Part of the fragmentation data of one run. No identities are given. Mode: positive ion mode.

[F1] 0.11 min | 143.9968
m/z                   Relative intensity
===========================================
84.9375               4
84.9598               100
97.0074               11
102.9483              5
102.9702              15
120.0236              31
120.9806              6
121.9663              13
122.0191              37

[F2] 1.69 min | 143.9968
m/z                   Relative intensity
===========================================
84.9598               100
97.0076               12
102.0131              3
102.9703              17
120.0236              38
120.9808              4
121.9662              12
122.0192              39

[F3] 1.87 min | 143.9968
m/z                   Relative intensity
===========================================
62.9296               3
84.9598               100
97.0076               16
102.9703              19
120.0234              45
120.9810              5
121.9662              16
122.0192              42

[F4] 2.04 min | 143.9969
m/z                   Relative intensity
===========================================
62.9293               5
84.9598               100
97.0076               16
102.0132              5
102.9703              17
120.0236              50
120.9810              5
121.9660              23
122.0192              50

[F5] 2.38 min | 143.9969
m/z                   Relative intensity
===========================================
62.9294               9
78.9975               6
84.9598               100
97.0077               21
102.0133              6
102.9702              17
103.9559              6
120.0235              67
120.9811              7
121.9661              42
122.0192              64

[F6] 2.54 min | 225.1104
m/z                   Relative intensity
===========================================
126.0551              13
145.0857              6
225.1096              100

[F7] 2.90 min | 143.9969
m/z                   Relative intensity
===========================================
60.9580               3
62.9294               16
78.9971               8
84.9598               100
97.0076               25
102.0130              7
102.9703              18
103.9555              9
120.0236              73
120.9809              7
121.9661              73
122.0192              90

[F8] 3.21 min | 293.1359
m/z                   Relative intensity
===========================================
133.0809              4
247.0754              8
293.1363              100

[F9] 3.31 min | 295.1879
m/z                   Relative intensity
===========================================
135.1330              5
254.1807              12
295.1880              100

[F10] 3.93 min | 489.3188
m/z                   Relative intensity
===========================================
81.0986               4
98.9009               5
208.1618              5
287.0289              6
337.6759              6
447.2701              12
448.2746              13
489.3177              100

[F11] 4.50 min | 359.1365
m/z                   Relative intensity
===========================================
72.0514               19
95.0857               31
149.1232              19
159.1177              21
160.1197              44
162.1363              24
174.1364              30
313.7716              21
359.1388              100

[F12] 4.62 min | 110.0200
m/z                   Relative intensity
===========================================
67.0546               14
77.9988               4
81.0700               3
87.0041               100
96.0092               12

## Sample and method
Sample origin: Rattus
Acquired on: Q Exactive
Preparation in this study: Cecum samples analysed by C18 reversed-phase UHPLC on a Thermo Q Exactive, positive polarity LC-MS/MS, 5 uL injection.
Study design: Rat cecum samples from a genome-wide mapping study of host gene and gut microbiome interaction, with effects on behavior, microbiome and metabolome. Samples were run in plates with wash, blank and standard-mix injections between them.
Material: cecum
Method: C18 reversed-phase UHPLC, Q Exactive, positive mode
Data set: SEED - Rat Cecum
